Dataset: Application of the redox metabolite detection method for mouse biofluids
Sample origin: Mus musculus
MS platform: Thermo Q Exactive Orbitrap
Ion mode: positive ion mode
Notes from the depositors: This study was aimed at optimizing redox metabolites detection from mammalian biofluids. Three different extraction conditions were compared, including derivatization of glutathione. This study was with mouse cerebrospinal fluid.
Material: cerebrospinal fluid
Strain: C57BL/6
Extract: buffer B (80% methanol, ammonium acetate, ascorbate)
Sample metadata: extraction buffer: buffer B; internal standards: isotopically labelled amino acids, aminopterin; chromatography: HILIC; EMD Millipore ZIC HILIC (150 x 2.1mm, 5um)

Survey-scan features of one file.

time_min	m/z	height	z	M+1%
1.05	165.113	2.2e4	-	-
1.05	638.571	2.1e4	-	-
1.07	168.123	3.0e4	-	-
1.07	235.180	2.8e4	-	-
1.07	362.210	2.2e4	-	-
1.07	172.141	2.1e4	-	-
1.07	127.112	2.0e4	-	-
1.10	811.755	3.5e4	-	-
1.10	417.039	3.3e4	-	-
1.10	181.122	2.8e4	-	-
1.10	284.294	2.5e4	-	-
1.10	123.080	2.2e4	-	-
1.10	187.180	1.9e4	-	-
1.10	220.199	1.7e4	-	-
1.12	275.258	3.1e4	-	-
1.12	306.300	2.9e4	-	-
1.12	872.767	2.8e4	-	-
1.12	229.086	2.6e4	-	-
1.12	247.226	2.1e4	-	-
1.15	489.303	3.0e4	-	-
1.15	464.143	2.7e4	-	-
1.15	157.122	2.6e4	-	-
1.15	847.754	2.5e4	-	-
1.15	384.310	2.1e4	-	-
1.17	172.097	2.4e4	-	-
1.17	459.361	2.2e4	-	-
1.20	769.708	2.4e4	-	-
1.20	336.105	2.1e4	-	-
1.20	163.112	2.1e4	-	-
1.22	317.149	2.9e4	-	-
1.22	926.813	2.7e4	-	-
1.22	466.409	2.5e4	-	-
1.22	221.074	2.1e4	-	-
1.25	74.080	5.0e4	-	-
1.25	752.512	4.5e4	-	-
1.25	665.465	4.0e4	-	-
1.25	358.201	3.4e4	-	-
1.25	122.060	3.3e4	-	-
1.25	616.477	3.3e4	-	-
1.25	337.296	3.2e4	-	-
1.25	188.129	3.0e4	-	-
1.25	304.205	3.0e4	-	-
1.25	362.369	2.6e4	-	-
1.25	170.117	2.3e4	-	-
1.25	891.817	2.2e4	-	-
1.25	516.390	2.2e4	-	-
1.25	376.059	2.0e4	-	-
1.25	256.175	2.0e4	-	-
1.27	574.493	3.0e4	-	-
1.27	284.206	2.9e4	-	-
1.27	131.085	2.6e4	-	-
1.27	333.299	2.6e4	-	-
1.27	411.179	2.1e4	-	-
1.27	280.162	2.0e4	-	-
1.27	492.454	1.9e4	-	-
1.30	413.340	2.3e4	-	-
1.32	445.119	2.4e4	-	-
1.32	91.054	2.4e4	-	-
1.32	278.247	1.9e4	-	-
1.35	898.782	2.0e4	-	-
1.35	185.117	1.9e4	-	-
1.35	154.086	1.7e4	-	-
1.37	364.136	4.2e4	-	-
1.37	371.162	2.9e4	-	-
1.37	483.408	2.8e4	-	-
1.37	175.112	2.4e4	-	-
1.37	527.434	2.3e4	-	-
1.40	685.615	3.2e4	-	-
1.40	139.075	2.8e4	-	-
1.40	153.127	2.8e4	-	-
1.40	710.627	2.3e4	-	-
1.40	272.258	1.6e4	-	-
1.42	275.257	3.1e4	-	-
1.42	196.126	2.1e4	-	-
1.45	473.343	2.6e4	-	-
1.45	217.107	2.3e4	-	-
1.45	448.350	2.2e4	-	-
1.45	256.175	1.8e4	-	-
1.47	291.252	2.9e4	-	-
1.50	123.080	2.5e4	-	-
1.50	210.181	2.2e4	-	-
1.52	626.534	3.2e4	-	-
1.52	284.206	2.7e4	-	-
1.52	236.113	2.2e4	-	-
1.52	198.112	2.2e4	-	-
1.52	288.253	1.8e4	-	-
1.55	806.721	3.5e4	-	-
1.55	118.068	2.8e4	-	-
1.55	156.102	1.9e4	-	-
1.57	172.097	3.1e4	-	-
1.57	180.159	3.1e4	-	-
1.57	193.159	2.3e4	-	-
1.60	432.237	3.7e4	-	-
1.60	127.112	2.6e4	-	-
1.60	277.237	2.3e4	-	-
1.60	198.001	1.9e4	-	-
1.60	212.164	1.6e4	-	-
1.62	211.200	2.6e4	-	-
1.62	136.076	2.6e4	-	-
1.62	213.185	2.2e4	-	-
1.65	181.122	2.5e4	-	-
1.65	238.099	2.3e4	-	-
1.65	187.180	2.1e4	-	-
1.67	521.438	2.0e4	-	-
1.67	793.708	1.9e4	-	-
1.67	540.446	1.6e4	-	-
1.70	251.070	1.9e4	-	-
1.70	305.171	1.8e4	-	-
1.72	98.984	4.9e4	-	-
1.72	196.126	2.4e4	-	-
1.72	111.117	2.3e4	-	-
1.72	296.242	2.0e4	-	-
1.75	752.513	3.7e4	-	-
1.75	459.415	3.1e4	-	-
1.75	252.159	2.9e4	-	-
1.75	444.308	2.9e4	-	-
1.75	213.232	2.5e4	-	-
1.75	658.509	2.2e4	-	-
1.75	236.113	2.1e4	-	-
1.75	111.055	2.1e4	-	-
1.75	304.899	1.9e4	-	-
1.78	141.051	2.2e4	-	-
1.78	234.149	1.8e4	-	-
1.80	850.248	3.9e4	-	-
1.80	892.828	2.6e4	-	-
1.80	338.341	2.1e4	-	-
1.80	230.175	1.9e4	-	-
1.80	137.025	1.9e4	-	-
1.83	702.212	4.7e4	-	-
1.83	463.130	3.6e4	-	-
1.83	445.119	3.0e4	-	-
1.83	404.235	2.4e4	-	-
1.85	628.193	5.5e4	1	56
1.85	554.175	4.3e4	-	-
1.85	285.200	2.9e4	-	-
1.85	704.209	2.8e4	-	-
1.85	337.143	2.6e4	-	-
1.85	229.086	2.4e4	-	-
1.85	425.364	2.2e4	-	-
1.88	297.082	4.6e4	-	-
1.88	417.376	3.2e4	-	-
1.88	362.210	3.1e4	-	-
1.88	466.410	3.1e4	-	-
1.88	439.381	3.0e4	-	-
1.88	389.111	3.0e4	-	-
1.88	126.055	2.9e4	-	-
1.88	200.201	2.5e4	-	-
1.88	74.060	2.3e4	-	-
1.88	448.350	1.8e4	-	-
1.90	505.410	2.7e4	-	-
1.90	185.153	2.4e4	-	-
1.90	118.123	1.9e4	-	-
1.93	833.239	3.5e4	-	-
1.93	225.196	3.2e4	-	-
1.93	278.268	2.7e4	-	-
1.93	102.055	2.6e4	-	-
1.93	240.142	2.6e4	-	-
1.95	287.148	4.4e4	-	-
1.95	839.785	3.1e4	-	-
1.98	260.149	5.2e4	-	-
1.98	243.122	3.2e4	-	-
1.98	332.999	2.6e4	-	-
2.00	600.467	2.8e4	-	-
2.00	332.005	2.5e4	-	-
2.00	122.060	2.4e4	-	-
2.03	189.148	3.3e4	-	-
2.08	832.238	3.8e4	-	-
2.08	239.127	3.2e4	-	-
2.08	293.174	2.4e4	-	-
2.10	221.065	5.1e4	-	-
2.10	159.157	4.9e4	-	-
2.10	273.253	4.3e4	-	-
2.10	193.122	3.7e4	-	-
2.10	934.871	3.4e4	-	-
2.10	809.739	3.1e4	-	-
2.10	277.237	2.5e4	-	-
2.13	305.303	4.2e4	-	-
2.13	344.206	3.9e4	-	-
2.13	613.350	3.8e4	-	-
2.13	346.310	3.3e4	-	-
2.13	121.040	2.9e4	-	-
2.13	540.446	2.6e4	-	-
2.13	234.134	2.5e4	-	-
2.13	665.465	2.5e4	-	-
2.13	280.175	2.5e4	-	-
2.13	319.284	2.5e4	-	-
2.13	898.782	2.2e4	-	-
2.15	310.112	4.9e4	-	-
2.15	164.107	3.6e4	-	-
2.15	205.137	3.5e4	-	-
2.15	405.299	3.3e4	-	-
2.15	654.565	2.9e4	-	-
2.15	369.351	2.8e4	-	-
2.15	127.075	2.7e4	-	-
2.15	211.200	2.5e4	-	-
2.15	157.122	2.4e4	-	-
2.18	186.076	5.1e4	-	-
2.18	322.909	3.8e4	-	-
2.18	125.096	3.3e4	-	-
2.18	304.899	2.9e4	-	-
2.18	123.080	2.9e4	-	-
2.18	131.085	2.6e4	-	-
2.18	183.138	2.3e4	-	-
2.20	220.133	4.7e4	-	-
2.20	152.026	4.4e4	-	-
2.20	306.300	3.7e4	-	-
2.20	752.512	3.1e4	-	-
2.20	865.801	3.0e4	-	-
2.20	346.222	2.9e4	-	-
2.20	249.205	2.6e4	-	-
2.20	118.065	2.5e4	-	-
2.20	251.070	2.3e4	-	-
2.23	190.071	5.5e4	-	-
2.23	296.097	5.3e4	-	-
2.23	289.273	4.4e4	-	-
2.23	254.065	4.3e4	-	-
2.23	165.046	4.1e4	-	-
2.23	211.133	3.9e4	-	-
2.23	151.031	3.9e4	-	-
2.23	128.062	3.7e4	-	-
2.23	520.332	3.5e4	-	-
2.23	324.128	3.4e4	-	-
2.23	197.153	3.3e4	-	-
2.23	116.062	3.3e4	-	-
2.25	476.305	4.2e4	-	-
2.25	422.337	3.9e4	-	-
2.25	872.766	3.5e4	-	-
2.25	246.170	2.5e4	-	-
2.28	246.065	4.7e4	-	-
2.28	99.055	3.8e4	-	-
2.28	109.101	3.7e4	-	-
2.28	244.226	3.2e4	-	-
2.28	180.159	2.7e4	-	-
2.30	165.010	5.3e4	-	-
2.30	600.467	4.5e4	-	-
2.30	234.097	4.0e4	-	-
2.30	122.096	3.8e4	-	-
2.30	115.075	3.2e4	-	-
2.30	333.299	2.7e4	-	-
2.30	229.199	2.5e4	-	-
2.33	358.200	4.3e4	-	-
2.33	449.293	4.3e4	-	-
2.33	343.295	4.1e4	-	-
2.33	496.420	4.0e4	-	-
2.33	306.118	3.8e4	-	-
2.33	358.979	3.4e4	-	-
2.33	657.583	3.3e4	-	-
2.33	223.994	3.1e4	-	-
2.33	332.999	2.7e4	-	-
2.35	212.164	5.4e4	-	-
2.35	130.086	4.8e4	-	-
2.35	102.055	3.3e4	-	-
2.35	535.264	2.5e4	-	-
2.38	158.045	5.3e4	-	-
2.38	230.175	3.9e4	-	-
2.38	275.258	2.7e4	-	-
2.38	193.002	2.7e4	-	-
2.38	225.196	2.6e4	-	-
2.40	225.049	5.2e4	-	-
2.40	221.065	4.7e4	-	-
2.40	315.263	4.3e4	-	-
2.40	169.097	4.0e4	-	-
2.40	72.081	3.6e4	-	-
2.40	338.144	3.6e4	-	-
2.40	158.117	3.6e4	-	-
2.40	237.169	3.2e4	-	-
2.40	243.097	3.0e4	-	-
2.40	188.129	2.2e4	-	-
2.43	212.055	5.0e4	-	-
2.43	199.108	4.3e4	-	-
2.43	350.108	4.2e4	-	-
2.43	187.071	4.1e4	-	-
2.43	117.138	3.7e4	-	-
2.43	410.186	3.2e4	-	-
2.43	370.431	2.9e4	-	-
2.43	91.054	2.5e4	-	-
2.43	127.112	2.5e4	-	-
2.45	309.253	4.6e4	-	-
2.45	232.081	4.5e4	-	-
2.45	185.117	3.4e4	-	-
2.45	144.065	3.2e4	-	-
2.45	140.107	2.7e4	-	-
2.45	199.217	2.7e4	-	-
2.48	240.142	3.8e4	-	-
2.50	262.092	2.6e4	-	-
2.50	131.085	2.0e4	-	-
2.53	240.068	5.4e4	-	-
2.53	244.091	4.5e4	-	-
2.53	331.113	3.8e4	-	-
2.53	322.909	3.3e4	-	-
2.53	241.075	3.3e4	-	-
2.53	296.242	3.0e4	-	-
2.53	141.051	2.9e4	-	-
2.53	118.086	2.6e4	-	-
2.53	240.062	2.6e4	-	-
2.53	125.096	2.4e4	-	-
2.55	223.117	5.1e4	-	-
2.55	207.038	4.3e4	-	-
2.55	179.043	4.1e4	-	-
2.55	198.076	4.1e4	-	-
2.55	177.112	4.0e4	-	-
2.55	224.055	3.4e4	-	-
2.55	168.946	2.9e4	-	-
2.55	274.910	2.8e4	-	-
2.55	123.080	2.6e4	-	-
2.58	240.065	5.6e4	-	-
2.58	138.994	2.6e4	-	-
2.58	115.123	2.3e4	-	-
2.60	285.200	2.0e4	-	-
2.63	212.149	5.6e4	-	-
2.63	215.066	4.8e4	-	-
2.63	295.237	4.4e4	-	-
2.63	272.076	3.1e4	-	-
2.63	148.077	2.5e4	-	-
2.63	204.050	2.3e4	-	-
2.65	155.045	5.6e4	-	-
2.65	167.081	4.2e4	-	-
2.65	227.175	4.0e4	-	-
2.65	355.284	3.3e4	-	-
2.65	109.040	3.3e4	-	-
2.65	376.123	2.4e4	-	-
2.68	160.120	2.7e4	-	-
2.68	273.253	2.2e4	-	-
2.70	154.086	2.3e4	-	-
2.70	278.247	2.2e4	-	-
2.70	256.081	2.2e4	-	-
2.73	240.050	5.3e4	-	-
2.73	118.068	2.8e4	-	-
2.73	153.127	2.5e4	-	-
2.73	138.055	2.5e4	-	-
2.76	172.097	4.3e4	-	-
2.76	614.482	4.2e4	-	-
2.76	216.050	4.0e4	-	-
2.76	272.995	3.7e4	-	-
2.76	309.217	3.7e4	-	-
2.76	138.091	3.5e4	-	-
2.76	340.123	3.4e4	-	-
2.76	346.310	3.3e4	-	-
2.76	336.105	2.7e4	-	-
2.76	797.739	2.6e4	-	-
2.76	172.141	2.6e4	-	-
2.76	682.595	2.5e4	-	-
2.78	271.042	5.5e4	-	-
2.78	292.102	5.4e4	-	-
2.78	294.118	4.8e4	-	-
2.78	229.118	3.9e4	-	-
2.78	280.175	3.9e4	-	-
2.78	128.053	3.0e4	-	-
2.78	198.112	2.7e4	-	-
2.78	173.153	2.6e4	-	-
2.78	521.380	2.3e4	-	-
2.78	171.029	2.0e4	-	-
2.81	907.846	2.5e4	-	-
2.86	95.024	5.0e4	-	-
2.86	186.185	3.5e4	-	-
2.86	444.308	3.4e4	-	-
2.86	116.016	3.4e4	-	-
2.86	253.100	3.3e4	-	-
2.86	282.118	2.6e4	-	-
2.88	400.253	4.7e4	-	-
2.88	206.987	4.7e4	-	-
2.88	229.081	4.4e4	-	-
2.88	251.123	4.4e4	-	-
2.88	196.154	4.2e4	-	-
2.88	236.112	3.8e4	-	-
2.88	370.134	3.2e4	-	-
2.88	135.003	2.9e4	-	-
2.88	846.751	2.9e4	-	-
2.88	752.512	2.8e4	-	-
2.88	370.431	2.8e4	-	-
2.88	535.264	2.7e4	-	-
2.88	74.060	2.6e4	-	-
2.88	91.054	2.5e4	-	-
2.88	436.303	2.4e4	-	-
2.88	215.066	2.0e4	-	-
2.91	211.169	3.2e4	-	-
2.91	228.049	2.9e4	-	-
2.91	792.704	2.7e4	-	-
2.91	863.785	2.6e4	-	-
2.91	122.096	2.2e4	-	-
2.91	444.404	2.1e4	-	-
2.91	445.119	2.1e4	-	-
2.93	236.014	5.5e4	-	-
2.93	217.107	4.5e4	-	-
2.93	227.055	3.2e4	-	-
2.93	759.220	2.9e4	-	-
2.93	173.119	2.7e4	-	-
2.93	185.201	2.7e4	-	-
2.93	90.091	2.5e4	-	-
2.93	417.376	2.3e4	-	-
2.93	285.200	2.0e4	-	-
2.96	825.770	2.5e4	-	-
2.98	334.337	3.3e4	-	-
2.98	933.863	3.2e4	-	-
3.01	206.066	4.8e4	-	-
3.01	202.993	4.8e4	-	-
3.01	685.614	2.5e4	-	-
3.01	183.101	2.4e4	-	-
3.01	249.206	1.9e4	-	-
3.03	128.071	2.5e4	-	-
